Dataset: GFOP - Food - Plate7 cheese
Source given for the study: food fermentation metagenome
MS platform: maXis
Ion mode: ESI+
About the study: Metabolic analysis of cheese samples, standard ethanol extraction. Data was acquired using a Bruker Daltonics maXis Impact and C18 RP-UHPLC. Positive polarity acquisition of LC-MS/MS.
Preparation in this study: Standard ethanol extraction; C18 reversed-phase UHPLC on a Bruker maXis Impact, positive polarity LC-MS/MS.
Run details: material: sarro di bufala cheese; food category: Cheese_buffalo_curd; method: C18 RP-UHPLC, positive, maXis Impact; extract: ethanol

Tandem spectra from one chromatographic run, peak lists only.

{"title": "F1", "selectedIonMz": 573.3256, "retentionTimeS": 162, "ms2": [[244.1290,100.0],[147.0771,50.5],[428.2131,24.5],[564.8137,21.9],[564.3231,20.6],[245.1308,19.2],[565.3150,18.9],[217.1357,17.6],[129.1018,14.5],[231.1219,13.8],[181.0985,10.2],[429.2672,9.4],[227.1100,9.0],[331.1690,7.0],[70.0653,6.9],[266.1245,6.7],[434.7446,6.3],[120.0794,6.2]]}

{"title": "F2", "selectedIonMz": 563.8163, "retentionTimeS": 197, "ms2": [[244.1288,100.0],[147.0771,20.8],[524.3181,14.6],[226.1171,11.5],[425.2574,11.4],[261.1245,9.2],[245.1317,7.4],[233.1303,7.3],[496.3207,6.5],[311.1884,6.3],[227.1015,6.3],[453.2922,6.0],[356.1886,5.8],[504.2458,5.6],[84.0807,4.5],[354.2087,4.3],[198.1200,4.2],[514.2731,4.2]]}

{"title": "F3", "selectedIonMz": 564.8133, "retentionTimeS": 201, "ms2": [[244.1295,100.0],[147.0766,35.1],[564.8127,23.6],[231.1251,15.3],[245.1329,13.7],[129.1022,9.7],[227.1034,9.5],[130.0509,8.5],[209.0922,8.4],[429.2568,7.9],[266.1255,7.9],[110.0707,7.2],[181.0976,6.8],[436.2334,6.3],[70.0660,4.9],[386.7086,4.7],[429.7546,4.6],[435.2362,4.4]]}

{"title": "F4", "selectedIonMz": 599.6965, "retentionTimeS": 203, "ms2": [[129.1028,100.0],[522.9757,99.1],[283.1417,98.8],[226.1188,96.7],[132.1016,93.5],[522.6415,91.7],[585.8500,85.0],[110.0715,71.8],[484.3020,68.6],[231.1257,67.0],[510.3164,66.3],[86.0975,57.6],[266.1224,54.1],[586.3512,48.3],[72.0816,47.9],[523.3093,47.5],[382.2575,44.6],[484.8051,43.6]]}

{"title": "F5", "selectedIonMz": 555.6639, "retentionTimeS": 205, "ms2": [[245.1133,100.0],[169.0985,40.9],[141.1025,21.5],[120.0818,8.4],[392.1763,7.8],[314.1782,7.6],[316.1655,5.4],[217.1249,5.0],[70.0667,5.0],[298.1579,4.6],[126.0550,4.1]]}

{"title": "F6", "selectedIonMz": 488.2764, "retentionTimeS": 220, "ms2": [[244.0938,100.0],[185.1656,93.8],[86.0975,69.5],[175.1208,61.1],[216.1002,45.2],[358.1374,36.0],[226.0828,35.7],[213.1644,32.1],[288.2069,31.6],[200.1397,30.7],[199.0715,30.3],[271.1792,27.8],[183.1154,25.1],[228.1348,24.9],[294.1488,24.0],[357.1781,23.1],[72.0830,22.7],[102.0565,21.6]]}

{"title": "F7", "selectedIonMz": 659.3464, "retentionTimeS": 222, "ms2": [[245.1159,100.0],[217.1353,22.1],[489.2393,19.2],[246.1190,11.9],[268.1685,10.6],[392.1856,7.1],[490.2420,6.2],[171.1141,4.5],[387.2425,4.0]]}

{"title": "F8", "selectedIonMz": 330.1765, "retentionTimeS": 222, "ms2": [[217.1357,100.0],[245.1163,74.1],[120.0818,69.4],[70.0666,69.1],[143.1195,54.8],[171.1153,35.4],[169.0984,31.0],[141.1034,30.5],[72.0830,22.3],[148.0624,19.8],[130.0511,14.6],[218.1374,12.8],[227.1048,12.5],[268.1676,11.7],[149.0625,11.0],[84.0456,7.8],[169.1339,6.6],[144.1227,5.8]]}

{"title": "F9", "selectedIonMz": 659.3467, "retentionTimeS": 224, "ms2": [[245.1156,100.0],[217.1355,22.3],[489.2392,20.2],[246.1193,12.5],[268.1683,9.4],[392.1860,6.5],[490.2414,5.0],[171.1141,4.3],[387.2424,4.3]]}

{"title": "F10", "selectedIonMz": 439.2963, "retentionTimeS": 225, "ms2": [[229.1568,100.0],[326.2108,83.2],[183.1509,21.3],[327.2140,16.0],[211.1461,14.6],[230.1602,13.5],[70.0667,10.7],[86.0979,9.9],[126.0560,9.4],[98.0610,6.3],[195.1146,4.5]]}

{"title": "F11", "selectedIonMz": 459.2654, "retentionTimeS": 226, "ms2": [[263.1412,100.0],[360.1956,79.4],[169.1353,33.7],[197.1312,27.1],[361.1984,20.4],[264.1447,18.0],[70.0666,13.5],[348.1938,12.6],[126.0561,8.0],[120.0829,6.9],[195.1146,6.9]]}

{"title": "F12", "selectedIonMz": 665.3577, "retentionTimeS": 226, "ms2": [[622.0356,100.0],[249.1636,61.1],[136.0768,47.0],[243.1349,42.0],[277.1578,41.4],[240.1007,34.3],[260.1633,28.1],[242.1507,27.1],[371.1970,21.7],[406.2035,17.8],[258.1106,17.1],[372.1790,16.9],[534.2579,14.5],[354.1689,14.4],[665.3623,13.5],[250.1641,12.6],[389.2027,12.3],[623.0377,12.2]]}

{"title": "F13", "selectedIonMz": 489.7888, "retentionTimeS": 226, "ms2": [[244.1317,100.0],[147.0767,36.1],[129.1037,31.4],[426.2390,28.6],[398.2441,15.2],[130.0510,13.8],[408.2273,13.6],[245.1352,11.8],[327.1689,10.1],[227.1047,9.2],[424.2251,8.2],[169.1345,6.9],[427.2448,6.7],[480.2850,6.5],[381.2161,6.3],[138.1305,6.3],[70.0679,5.5],[86.0974,4.9]]}

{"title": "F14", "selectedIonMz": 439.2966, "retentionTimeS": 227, "ms2": [[229.1569,100.0],[326.2110,78.6],[183.1513,21.6],[327.2144,16.1],[211.1457,14.1],[230.1602,13.6],[70.0668,9.3],[126.0560,8.6],[86.0976,7.2],[98.0610,5.9]]}

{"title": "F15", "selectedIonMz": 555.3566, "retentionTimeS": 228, "ms2": [[343.2005,100.0],[212.1033,42.7],[246.1479,34.6],[326.1740,25.1],[185.1655,15.2],[229.1218,15.0],[344.2031,14.8],[213.1051,11.3],[184.1095,10.9],[280.1660,8.9],[442.2752,7.0],[230.1160,6.0],[70.0671,5.9],[200.1408,5.3],[187.1120,5.1],[327.1774,4.7],[213.1593,4.5],[86.0989,4.5]]}

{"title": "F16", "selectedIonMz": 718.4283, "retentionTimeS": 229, "ms2": [[244.1311,100.0],[169.1360,30.1],[197.1293,20.9],[514.2916,20.6],[612.3495,18.7],[310.2162,18.6],[185.1666,18.2],[354.2183,17.9],[524.3315,15.5],[245.1347,15.2],[425.2528,14.8],[213.1625,14.6],[147.0768,14.4],[226.1230,12.5],[612.8549,11.8],[504.2482,11.1],[314.1711,9.8],[514.8004,7.0]]}

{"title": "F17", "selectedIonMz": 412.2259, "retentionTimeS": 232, "ms2": [[120.0821,100.0],[227.1050,41.7],[204.1359,32.9],[199.1105,30.3],[351.2059,23.3],[129.1032,19.8],[201.1260,17.8],[147.1142,14.8],[130.0872,12.0],[121.0845,11.4],[326.1752,11.1],[70.0664,9.8],[84.0820,8.1],[338.6894,8.0],[186.1258,6.5],[229.1207,5.2],[183.1146,4.9],[205.1397,4.4]]}

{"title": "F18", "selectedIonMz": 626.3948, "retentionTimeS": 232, "ms2": [[626.3948,100.0],[623.0391,94.5],[513.3104,55.4],[495.2995,31.5],[382.2137,30.4],[226.1207,30.4],[283.1435,25.0],[396.2290,23.5],[624.0418,22.4],[467.3036,20.0],[211.1458,19.3],[339.2068,17.8],[183.1511,16.8],[285.1596,13.7],[354.2189,13.5],[514.3116,13.4],[496.2893,10.7],[398.2419,8.6]]}

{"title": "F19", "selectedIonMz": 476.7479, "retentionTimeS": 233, "ms2": [[120.0823,100.0],[227.1055,76.4],[129.1032,76.3],[199.1100,52.9],[186.1261,37.5],[326.1758,29.4],[333.1824,28.8],[70.0671,25.8],[403.2120,24.5],[276.1588,22.7],[201.1246,20.8],[403.7125,14.2],[84.0818,13.8],[217.1366,11.6],[148.0624,11.4],[334.1844,10.5],[121.0854,10.4],[229.1196,10.2]]}

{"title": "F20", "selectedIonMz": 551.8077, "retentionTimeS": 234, "ms2": [[326.2121,100.0],[229.1575,75.5],[226.1576,47.6],[136.0773,47.6],[129.1039,41.5],[337.2258,39.0],[331.2022,38.0],[217.1348,31.9],[233.1315,29.4],[365.2233,29.4],[155.0837,28.6],[183.1520,26.6],[200.1432,24.0],[261.1275,18.4],[252.1378,18.2],[327.2142,17.9],[120.0824,17.2],[70.0677,13.6]]}

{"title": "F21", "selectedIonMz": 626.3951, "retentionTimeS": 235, "ms2": [[623.0396,100.0],[624.0424,25.5],[159.0934,11.7],[626.3975,8.8],[315.1503,8.0],[315.2066,6.4],[541.0151,6.0],[622.0333,4.4],[559.0264,4.0]]}

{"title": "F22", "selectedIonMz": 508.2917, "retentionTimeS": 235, "ms2": [[244.1688,100.0],[136.0772,97.6],[337.2283,84.9],[217.1366,71.3],[155.0836,64.6],[365.2234,46.4],[183.1517,41.4],[252.1380,37.7],[233.1314,28.7],[245.1319,28.6],[261.1271,27.8],[120.0824,26.7],[147.1148,24.0],[70.0669,20.6],[338.2312,19.1],[240.1742,17.7],[245.1719,14.9],[226.1582,14.4]]}

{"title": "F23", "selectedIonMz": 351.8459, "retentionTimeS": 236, "ms2": [[136.0776,100.0],[310.1551,37.5],[119.0508,22.7],[91.0561,18.2],[301.1476,17.0],[276.1225,11.8],[137.0810,8.9],[319.1611,8.9],[333.1547,8.6],[120.0822,7.6],[315.1573,7.2],[147.0455,6.7],[324.1523,6.6],[259.1297,6.6],[70.0665,6.5],[311.1523,5.8],[267.1180,5.6],[84.0841,5.3]]}

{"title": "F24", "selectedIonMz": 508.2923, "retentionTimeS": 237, "ms2": [[136.0775,100.0],[244.1692,94.0],[337.2289,82.1],[155.0838,70.5],[217.1366,67.1],[183.1515,43.0],[365.2239,42.6],[252.1381,34.4],[233.1319,27.1],[120.0823,27.1],[245.1321,26.2],[261.1270,25.6],[147.1149,24.8],[70.0671,24.6],[338.2319,17.9],[240.1743,17.3],[226.1583,14.3],[245.1724,13.2]]}

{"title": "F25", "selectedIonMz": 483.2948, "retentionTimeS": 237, "ms2": [[215.1420,100.0],[211.1483,33.0],[183.1518,27.3],[308.2015,23.8],[409.2522,14.3],[216.1455,12.9],[70.0671,12.2],[391.2411,10.7],[86.0984,9.6],[195.1157,8.9],[284.1272,8.8],[312.1965,8.7],[426.2765,8.0],[230.1178,7.3],[294.1859,6.8],[84.0471,6.6],[126.0568,6.0],[228.1360,5.5]]}

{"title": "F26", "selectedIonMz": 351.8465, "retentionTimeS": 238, "ms2": [[136.0779,100.0],[310.1541,43.0],[119.0516,40.6],[301.1473,30.8],[91.0560,26.5],[267.1173,13.9],[338.6592,13.7],[319.6655,10.9],[147.0477,10.3],[120.0856,10.2],[137.0787,9.8],[333.6576,9.6],[276.1233,9.5],[315.1543,9.5],[70.0679,8.3],[311.1542,7.8],[129.1074,7.5],[347.1571,7.4]]}

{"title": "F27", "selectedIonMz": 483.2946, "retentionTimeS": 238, "ms2": [[215.1423,100.0],[183.1515,31.0],[211.1468,29.2],[308.2014,22.1],[70.0671,20.3],[216.1462,15.7],[409.2504,14.1],[391.2388,11.2],[312.1966,10.6],[195.1158,10.5],[86.0976,10.4],[294.1864,9.8],[426.2770,7.7],[230.1158,7.5],[126.0566,6.4],[98.0619,5.4],[167.1199,5.2],[212.1500,5.0]]}

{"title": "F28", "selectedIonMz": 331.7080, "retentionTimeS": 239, "ms2": [[288.2075,100.0],[141.1043,84.2],[305.1659,76.8],[322.1911,76.3],[86.0979,74.0],[175.1209,63.6],[253.1685,55.8],[120.0833,46.8],[155.1189,36.6],[113.1089,33.7],[112.0893,31.3],[110.0260,30.0],[166.0883,29.7],[323.1938,22.2],[200.1417,21.5],[263.1406,20.6],[70.0668,19.1],[115.0884,18.7]]}

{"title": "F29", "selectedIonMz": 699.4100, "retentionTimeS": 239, "ms2": [[699.4083,100.0],[513.3119,41.8],[226.1223,40.5],[584.3262,28.7],[283.1447,27.0],[382.2132,22.9],[633.8611,22.8],[619.8683,22.7],[584.8278,21.6],[429.2573,21.2],[443.2579,18.8],[569.3281,18.4],[129.1036,17.8],[634.3619,16.8],[555.8154,13.8],[570.3320,13.8],[620.3637,13.6],[354.2180,13.2]]}

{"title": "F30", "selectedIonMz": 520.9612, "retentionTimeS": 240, "ms2": [[217.1367,100.0],[227.1062,91.7],[129.1038,71.4],[120.0828,53.6],[199.1109,53.3],[143.1206,39.5],[245.1306,32.9],[326.1761,32.4],[186.1270,31.4],[240.1386,23.8],[70.0671,21.1],[133.0621,16.7],[171.1151,16.3],[72.0828,14.7],[228.1097,12.6],[84.0828,12.2],[169.0995,11.9],[201.1280,11.3]]}

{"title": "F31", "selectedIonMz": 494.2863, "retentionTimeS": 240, "ms2": [[215.1413,100.0],[437.7431,91.2],[438.2433,58.8],[183.1527,48.6],[389.2161,33.1],[211.1485,32.4],[86.0984,26.4],[70.0666,22.5],[389.7188,20.9],[216.1439,18.5],[308.2005,14.6],[438.7440,13.0],[409.2497,12.7],[491.2652,12.0],[126.0536,11.3],[98.0604,11.2],[492.2517,11.0],[390.2188,10.4]]}

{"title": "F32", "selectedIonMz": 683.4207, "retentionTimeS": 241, "ms2": [[513.3116,100.0],[226.1217,43.9],[382.2142,36.4],[283.1451,29.5],[514.3134,29.4],[552.3218,22.7],[343.2029,20.8],[354.2191,19.8],[683.4197,12.7],[198.1267,11.4],[524.3267,10.0],[453.2524,9.4],[496.2843,9.2],[383.2178,7.5],[115.0882,7.3],[300.1711,6.6],[553.3267,6.6],[212.1071,5.8]]}

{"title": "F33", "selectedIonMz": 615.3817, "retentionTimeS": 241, "ms2": [[371.1985,100.0],[243.1378,46.2],[215.1433,45.6],[101.0726,33.7],[214.1588,31.6],[355.2407,27.1],[372.2027,23.2],[484.2842,21.3],[258.1122,20.6],[132.1034,19.1],[197.1302,15.7],[242.1535,15.3],[240.1028,13.6],[353.1885,13.1],[373.2492,12.9],[86.0981,11.2],[245.1888,11.2],[615.3748,10.7]]}

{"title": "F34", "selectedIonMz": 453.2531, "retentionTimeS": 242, "ms2": [[322.1931,100.0],[435.2777,96.2],[216.1011,78.3],[305.1655,75.7],[200.1429,64.9],[102.0568,57.0],[86.0979,55.6],[199.0744,54.1],[288.2075,48.9],[157.0633,47.6],[244.0967,46.4],[253.1692,44.8],[226.0856,36.4],[120.0824,36.1],[175.1220,36.1],[181.0646,36.0],[87.0574,35.4],[171.0792,34.6]]}

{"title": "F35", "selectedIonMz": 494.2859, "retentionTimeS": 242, "ms2": [[437.7442,100.0],[215.1423,96.7],[183.1522,62.5],[438.2424,56.5],[211.1476,36.7],[70.0679,32.2],[308.2013,29.4],[389.2137,28.9],[389.7178,27.6],[86.0985,18.4],[438.7440,17.1],[98.0612,14.3],[216.1463,11.8],[391.2355,11.8],[466.2367,11.5],[230.1162,11.1],[491.2685,10.1],[390.2185,9.9]]}

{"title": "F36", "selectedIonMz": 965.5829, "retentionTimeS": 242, "ms2": [[965.5836,100.0],[751.4477,26.0],[852.4958,10.8],[752.4523,10.1],[650.3970,8.1],[211.1464,7.4],[308.2025,5.5],[733.4363,5.2],[853.5004,4.9],[638.3614,4.9],[183.1521,4.2],[522.3375,4.0],[421.2882,3.7],[409.2499,3.5],[215.1414,3.5],[537.3130,3.4],[755.4425,3.2],[651.4032,2.9]]}

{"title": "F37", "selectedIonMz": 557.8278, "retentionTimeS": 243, "ms2": [[136.0776,100.0],[337.2293,58.9],[217.1368,58.6],[244.1693,50.2],[235.1478,48.3],[365.2243,39.7],[155.0840,28.5],[245.1323,24.4],[183.1519,20.1],[252.1381,20.0],[426.7604,17.2],[263.1427,12.8],[338.2326,12.6],[137.0809,10.2],[70.0675,9.5],[427.2613,9.4],[218.1402,9.1],[304.6974,8.4]]}

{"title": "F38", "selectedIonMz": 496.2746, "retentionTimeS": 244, "ms2": [[227.1064,100.0],[217.1368,64.9],[141.1041,52.4],[120.0822,47.5],[351.2088,46.6],[326.1764,44.4],[169.0999,41.7],[199.1108,40.1],[204.1376,39.8],[245.1327,22.2],[374.1782,18.7],[450.2806,17.3],[70.0671,16.8],[228.1094,16.5],[129.1043,15.6],[338.6924,15.1],[147.1143,15.1],[473.2468,13.3]]}

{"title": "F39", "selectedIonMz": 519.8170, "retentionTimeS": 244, "ms2": [[185.1680,100.0],[116.0728,54.0],[155.0839,47.1],[86.0983,31.0],[213.1644,28.5],[410.2589,24.4],[127.0877,19.3],[342.2089,16.4],[263.1434,14.8],[186.1710,14.5],[393.2322,14.5],[70.0672,14.5],[385.2255,13.4],[382.2658,12.8],[254.1549,12.5],[467.2794,12.2],[72.0832,11.6],[169.1348,11.5]]}

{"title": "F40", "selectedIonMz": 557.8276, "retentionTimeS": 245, "ms2": [[136.0776,100.0],[337.2292,58.8],[217.1367,57.5],[244.1696,48.9],[235.1478,44.0],[365.2238,37.6],[155.0838,32.4],[245.1322,24.2],[183.1521,22.8],[252.1384,21.4],[426.7597,12.6],[338.2325,11.5],[70.0673,11.4],[120.0826,10.6],[137.0807,10.6],[263.1427,10.6],[240.1741,9.4],[366.2283,8.4]]}

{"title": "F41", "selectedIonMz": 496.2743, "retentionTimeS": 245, "ms2": [[227.1064,100.0],[217.1373,70.0],[326.1767,54.4],[141.1046,52.7],[351.2088,47.9],[199.1114,47.4],[120.0830,46.8],[169.0993,44.1],[204.1374,37.3],[437.7448,24.7],[245.1327,23.4],[70.0674,22.7],[374.1759,21.0],[129.1039,20.0],[450.2794,18.6],[147.1151,17.1],[338.6898,14.9],[228.1100,13.4]]}

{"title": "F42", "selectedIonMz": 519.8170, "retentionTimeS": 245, "ms2": [[185.1679,100.0],[155.0837,58.7],[116.0721,49.2],[86.0975,30.4],[410.2559,29.5],[213.1649,27.3],[127.0885,20.8],[342.2071,18.9],[226.1615,14.7],[254.1589,14.0],[186.1706,13.8],[467.2809,13.8],[336.2072,13.2],[240.1653,13.1],[314.1953,12.7],[313.6966,12.4],[353.2385,12.2],[112.0888,12.1]]}

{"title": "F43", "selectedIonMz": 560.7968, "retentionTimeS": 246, "ms2": [[136.0775,100.0],[217.1371,61.9],[337.2293,54.4],[244.1689,47.3],[235.1482,41.6],[365.2246,36.2],[155.0835,30.9],[245.1329,25.4],[183.1521,22.0],[252.1384,19.7],[338.2323,12.6],[120.0824,12.4],[263.1426,10.5],[70.0670,10.1],[218.1404,10.1],[129.1047,9.3],[426.7591,9.2],[304.6956,8.6]]}

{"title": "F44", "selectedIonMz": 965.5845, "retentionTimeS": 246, "ms2": [[965.5841,100.0],[751.4484,24.2],[852.4940,12.8],[752.4512,9.3],[211.1476,7.9],[650.3973,7.5],[308.2024,5.8],[853.5036,5.6],[733.4377,5.3],[638.3613,5.1],[522.3362,5.0],[183.1529,4.3],[215.1421,4.1],[421.2871,3.8],[755.4460,3.7],[651.4033,2.9],[734.4340,2.8],[753.4484,2.8]]}

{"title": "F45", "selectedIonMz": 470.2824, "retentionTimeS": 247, "ms2": [[229.1581,100.0],[155.0838,39.3],[127.0888,28.9],[410.2578,27.8],[70.0673,23.0],[342.2090,21.7],[467.2827,18.4],[439.2842,13.8],[230.1614,13.3],[382.2635,11.9],[112.0894,11.3],[254.1566,10.8],[427.2835,9.2],[413.2383,8.6],[226.1585,8.0],[197.1077,7.9],[393.2302,7.7],[342.7112,7.6]]}

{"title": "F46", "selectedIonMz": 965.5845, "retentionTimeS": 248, "ms2": [[965.5823,100.0],[751.4474,26.9],[852.4962,12.0],[752.4485,11.3],[650.4009,10.1],[211.1455,7.5],[853.5043,5.8],[733.4402,5.5],[308.2013,5.3],[183.1525,5.3],[638.3572,4.8],[215.1441,4.4],[522.3409,3.8],[651.4036,3.5],[734.4391,3.1],[755.4430,3.1],[541.3088,3.0],[537.3094,3.0]]}

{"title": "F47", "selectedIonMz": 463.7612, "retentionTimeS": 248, "ms2": [[245.1195,100.0],[217.1367,39.1],[342.1867,38.4],[455.2731,28.1],[197.1316,24.4],[120.0828,23.0],[70.0671,21.0],[169.1363,20.5],[427.2778,15.8],[195.1161,13.7],[358.2196,13.1],[441.2570,12.0],[246.1268,11.4],[456.2790,11.4],[126.0569,9.7],[294.1856,9.4],[167.1212,9.0],[343.1918,8.6]]}

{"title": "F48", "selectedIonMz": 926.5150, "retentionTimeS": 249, "ms2": [[926.5161,100.0],[682.4051,60.9],[683.4078,27.6],[583.3349,18.5],[827.4464,16.2],[554.3436,15.9],[197.1319,11.9],[455.2748,10.2],[828.4494,8.2],[245.1195,7.3],[486.2790,7.1],[373.1779,6.8],[169.1371,6.8],[555.3462,6.8],[584.3377,6.7],[441.2583,6.3],[654.4072,6.1],[684.4108,5.6]]}

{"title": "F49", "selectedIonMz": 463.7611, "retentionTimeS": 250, "ms2": [[245.1200,100.0],[217.1374,52.8],[342.1880,41.2],[455.2739,29.7],[120.0827,28.0],[70.0670,25.9],[169.1362,24.2],[197.1319,23.8],[358.2190,16.5],[246.1251,15.5],[427.2784,15.2],[294.1874,14.7],[195.1156,13.2],[126.0573,12.8],[456.2773,12.3],[441.2578,11.9],[343.1910,10.0],[227.1068,8.8]]}

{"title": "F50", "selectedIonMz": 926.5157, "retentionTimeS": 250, "ms2": [[926.5166,100.0],[682.4055,61.7],[683.4090,27.2],[583.3358,17.8],[827.4471,15.0],[197.1324,13.6],[554.3435,13.4],[455.2756,10.7],[828.4522,7.7],[169.1374,7.6],[441.2579,7.1],[245.1196,6.8],[486.2807,6.6],[373.1801,6.4],[654.4108,6.4],[584.3375,6.4],[684.4097,6.3],[342.1880,5.4]]}

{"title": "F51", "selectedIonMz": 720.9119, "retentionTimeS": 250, "ms2": [[244.1333,100.0],[720.9123,60.4],[261.1270,31.7],[233.1322,23.4],[245.1346,20.4],[147.0792,16.5],[669.4049,16.2],[337.2312,15.9],[408.2002,14.6],[226.1602,14.1],[365.2247,13.9],[217.1369,13.0],[120.0821,12.5],[136.0769,10.8],[517.3149,10.2],[590.8534,8.7],[426.2787,7.9],[517.8187,7.3]]}

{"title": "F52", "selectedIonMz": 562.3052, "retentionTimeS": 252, "ms2": [[263.1437,100.0],[120.0828,28.8],[226.1590,27.9],[536.2980,25.8],[264.1470,17.6],[373.2295,14.6],[326.1772,13.1],[70.0675,12.4],[217.1371,11.5],[129.1041,10.8],[389.2264,10.2],[166.0891,9.5],[537.3000,9.1],[169.1362,8.9],[197.1319,8.1],[181.1004,8.0],[209.0960,7.7],[245.1323,7.1]]}

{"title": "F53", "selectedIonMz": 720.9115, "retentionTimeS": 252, "ms2": [[244.1337,100.0],[720.9117,63.6],[261.1283,38.5],[215.1423,27.8],[245.1371,26.4],[147.0786,22.7],[136.0773,21.9],[365.2286,17.3],[233.1330,17.2],[217.1360,15.2],[669.4126,15.0],[337.2335,14.0],[517.3133,12.4],[226.1249,12.3],[408.1992,12.0],[183.1553,9.8],[517.8135,9.4],[566.3433,8.4]]}

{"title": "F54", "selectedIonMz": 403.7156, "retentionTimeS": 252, "ms2": [[120.0830,100.0],[219.1528,54.3],[245.1182,43.8],[247.1489,36.1],[217.1379,27.3],[141.1046,16.8],[70.0673,15.4],[169.1008,12.3],[220.1577,10.8],[121.0868,10.7],[318.1885,9.6],[246.1197,7.6],[300.1750,6.8],[248.1549,4.9],[227.1054,4.8],[316.1724,4.2],[321.2042,4.2],[296.1656,4.1]]}

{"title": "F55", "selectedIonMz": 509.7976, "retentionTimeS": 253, "ms2": [[86.0982,100.0],[244.0972,93.6],[183.1155,64.7],[200.1430,53.8],[228.1378,50.1],[435.2794,46.8],[322.1951,46.6],[305.1667,40.6],[216.1023,35.5],[211.1117,32.7],[226.0871,27.7],[358.1447,25.9],[253.1706,23.9],[357.1836,21.2],[175.1230,18.4],[288.2088,18.0],[341.1174,16.5],[141.1042,15.9]]}

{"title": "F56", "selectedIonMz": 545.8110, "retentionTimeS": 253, "ms2": [[217.1375,100.0],[227.1067,80.7],[351.2097,45.6],[326.1772,45.5],[143.1202,35.7],[245.1327,32.0],[204.1376,30.2],[120.0827,27.7],[199.1110,27.1],[460.7538,22.0],[338.6945,18.3],[450.2793,18.2],[218.1402,17.2],[70.0677,16.7],[461.2608,16.1],[147.1158,16.0],[473.2502,13.2],[171.1151,13.0]]}

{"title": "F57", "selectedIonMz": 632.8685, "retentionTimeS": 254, "ms2": [[209.0960,100.0],[199.1111,83.2],[280.1709,82.8],[169.1366,70.1],[227.1077,55.6],[181.1003,55.2],[116.0722,51.0],[393.2549,49.7],[197.1320,38.6],[326.1774,37.2],[155.0848,36.7],[308.1666,32.0],[632.8690,30.0],[478.2763,27.3],[410.2591,26.8],[421.2513,25.3],[573.3265,23.5],[185.1691,22.1]]}

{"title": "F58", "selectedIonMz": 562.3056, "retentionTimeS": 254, "ms2": [[263.1439,100.0],[120.0826,25.1],[226.1590,21.9],[536.2974,18.8],[217.1373,14.0],[326.1766,13.2],[373.2318,12.7],[264.1478,12.6],[129.1049,11.6],[70.0673,10.7],[389.2292,8.9],[166.0896,7.8],[169.1367,7.3],[537.2993,7.0],[197.1332,6.8],[320.1662,6.5],[209.0974,6.4],[181.1000,6.2]]}

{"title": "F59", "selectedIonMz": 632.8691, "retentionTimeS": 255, "ms2": [[209.0960,100.0],[199.1119,82.5],[169.1365,78.9],[280.1709,72.7],[181.1002,60.2],[116.0729,50.2],[227.1076,44.8],[197.1320,41.9],[326.1773,37.3],[393.2534,37.1],[155.0836,36.1],[308.1668,32.8],[632.8705,28.6],[410.2603,26.8],[421.2510,25.0],[86.0990,22.1],[573.3287,19.8],[478.2760,19.7]]}

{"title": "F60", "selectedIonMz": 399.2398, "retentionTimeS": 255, "ms2": [[116.0729,100.0],[217.1377,89.8],[245.1322,77.8],[342.1870,74.0],[120.0830,57.5],[197.1308,55.9],[227.1068,37.6],[195.1153,36.7],[169.1357,32.1],[294.1880,28.1],[126.0574,25.8],[70.0665,25.7],[167.1210,21.5],[84.0469,21.2],[226.1207,19.0],[358.2212,17.8],[86.0991,17.1],[314.1927,16.5]]}

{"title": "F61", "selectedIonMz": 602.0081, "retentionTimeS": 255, "ms2": [[217.1371,100.0],[227.1068,90.1],[143.1215,56.2],[326.1792,47.2],[245.1311,45.9],[199.1115,38.0],[120.0832,33.0],[129.1048,30.3],[171.1164,27.6],[544.9689,25.1],[545.3072,21.4],[228.1096,16.5],[218.1400,16.2],[70.0683,15.8],[545.6393,14.4],[186.1293,13.8],[132.1033,11.4],[201.1253,11.1]]}

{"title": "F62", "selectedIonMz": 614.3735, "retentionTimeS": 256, "ms2": [[185.1685,100.0],[608.3898,96.1],[136.0783,93.8],[213.1641,74.9],[337.2306,62.3],[244.1705,60.2],[365.2259,48.1],[508.2948,38.5],[217.1378,38.1],[609.3920,34.3],[508.7965,24.3],[426.7621,23.5],[245.1334,23.1],[155.0847,19.8],[252.1398,18.7],[183.1529,17.4],[261.1287,14.3],[338.2339,13.6]]}

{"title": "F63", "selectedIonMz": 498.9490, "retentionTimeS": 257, "ms2": [[120.0833,100.0],[219.1539,43.2],[217.1377,35.4],[129.1051,32.1],[227.1070,29.8],[247.1477,18.3],[186.1281,17.5],[199.1123,15.6],[169.1010,14.8],[141.1041,14.2],[245.1332,14.1],[121.0860,14.0],[461.2814,12.7],[326.1789,12.5],[70.0684,9.6],[467.2642,8.3],[258.1497,7.7],[462.2439,7.5]]}

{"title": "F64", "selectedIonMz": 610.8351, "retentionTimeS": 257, "ms2": [[185.1686,100.0],[608.3903,99.8],[136.0782,95.0],[337.2306,69.3],[213.1642,64.1],[244.1705,61.5],[365.2265,51.6],[217.1380,39.6],[508.2957,30.5],[245.1337,23.7],[155.0847,22.8],[252.1394,21.6],[426.7623,20.8],[183.1528,20.8],[86.0987,15.2],[508.7969,15.0],[261.1285,14.5],[233.1330,12.0]]}

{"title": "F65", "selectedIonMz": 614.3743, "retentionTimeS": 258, "ms2": [[185.1687,100.0],[136.0784,98.2],[608.3909,89.5],[337.2311,67.7],[213.1645,65.8],[244.1708,62.9],[365.2266,49.9],[217.1381,39.2],[609.3919,33.8],[508.2961,26.7],[245.1338,24.4],[155.0849,23.6],[252.1397,21.1],[426.7623,19.3],[183.1533,19.0],[508.7979,18.0],[86.0987,17.2],[338.2339,14.5]]}

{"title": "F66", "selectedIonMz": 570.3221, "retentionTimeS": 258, "ms2": [[120.0833,100.0],[219.1539,72.5],[227.1073,41.5],[217.1383,40.2],[247.1490,31.4],[129.1049,23.9],[169.1010,19.9],[326.1784,18.0],[199.1117,17.6],[245.1333,15.1],[141.1055,14.1],[186.1280,12.8],[220.1564,12.4],[121.0861,10.8],[240.1392,8.1],[133.0631,7.9],[70.0675,7.6],[473.2848,6.7]]}

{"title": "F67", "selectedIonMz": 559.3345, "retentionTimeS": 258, "ms2": [[185.1685,100.0],[244.0979,44.9],[86.0987,36.2],[213.1641,31.8],[358.1436,25.7],[322.1931,23.1],[228.1386,19.4],[435.2799,18.4],[548.3674,17.3],[305.1673,15.3],[200.1449,14.4],[216.1022,14.2],[186.1720,13.7],[72.0834,12.6],[471.2299,10.9],[357.1866,8.6],[226.0881,8.1],[327.2101,8.1]]}

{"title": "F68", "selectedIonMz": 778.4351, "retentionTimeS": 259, "ms2": [[277.1602,100.0],[136.0785,97.9],[249.1651,84.9],[534.2675,80.9],[258.1143,75.0],[778.4446,68.0],[406.2067,60.0],[647.3555,55.8],[371.1998,55.8],[292.1352,47.8],[421.1815,38.7],[423.2336,35.1],[181.1004,31.3],[240.1034,29.9],[619.3590,27.0],[373.2542,26.9],[535.2694,23.4],[648.3588,23.2]]}

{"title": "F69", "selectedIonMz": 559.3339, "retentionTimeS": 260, "ms2": [[185.1689,100.0],[244.0981,48.5],[213.1624,36.6],[86.0980,35.9],[358.1411,27.2],[228.1382,25.1],[435.2799,23.4],[216.1019,22.9],[322.1916,22.4],[548.3642,14.8],[471.2321,13.1],[253.1710,13.0],[200.1429,12.0],[226.0862,12.0],[454.2026,11.5],[341.1153,11.1],[72.0846,11.0],[183.1166,10.9]]}

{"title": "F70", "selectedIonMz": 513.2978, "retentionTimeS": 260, "ms2": [[245.1206,100.0],[455.2752,44.2],[342.1872,42.8],[171.1515,30.7],[120.0835,30.2],[217.1387,29.2],[427.2792,21.0],[358.2192,17.3],[246.1237,16.3],[472.3024,15.6],[195.1168,14.2],[456.2792,13.1],[486.2817,10.7],[126.0570,10.7],[70.0676,9.8],[199.1475,9.6],[343.1876,9.3],[72.0825,9.2]]}

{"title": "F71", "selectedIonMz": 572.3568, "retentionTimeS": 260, "ms2": [[473.2862,100.0],[376.2308,32.0],[169.1368,30.3],[474.2897,29.3],[197.1326,28.1],[217.1378,17.9],[245.1337,17.5],[279.1766,14.2],[572.3575,13.0],[377.2339,7.8],[360.1990,7.3],[120.0834,7.3],[126.0577,7.0],[342.1888,5.2],[70.0674,5.1],[475.2926,5.0],[195.1164,4.9]]}

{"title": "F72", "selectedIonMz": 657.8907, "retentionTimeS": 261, "ms2": [[201.1274,100.0],[173.1324,76.3],[608.3904,49.2],[300.1986,43.1],[337.2312,35.1],[244.1709,34.2],[365.2265,30.0],[136.0781,23.9],[609.3923,17.1],[217.1374,16.5],[235.1497,12.4],[245.1335,11.5],[252.1391,11.2],[202.1308,10.8],[426.7625,10.5],[155.0841,9.9],[183.1531,9.3],[338.2348,9.0]]}

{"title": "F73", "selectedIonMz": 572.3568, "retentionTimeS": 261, "ms2": [[473.2861,100.0],[376.2313,33.0],[474.2893,30.8],[169.1371,28.8],[197.1325,26.6],[217.1381,19.0],[245.1334,16.9],[279.1762,13.8],[572.3562,13.1],[377.2352,8.3],[126.0575,7.8],[360.1996,7.3],[120.0832,6.9],[342.1890,6.0],[70.0677,5.2],[195.1166,4.4],[475.2916,4.4]]}

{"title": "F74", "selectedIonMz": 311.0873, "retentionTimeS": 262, "ms2": [[156.0799,100.0],[156.0145,42.3],[108.0465,30.5],[311.0872,22.6],[92.0514,16.5],[245.1086,12.7],[154.0644,11.5],[218.0276,8.2],[155.0712,7.7],[157.0829,7.7],[173.0614,6.7],[230.0843,4.5]]}
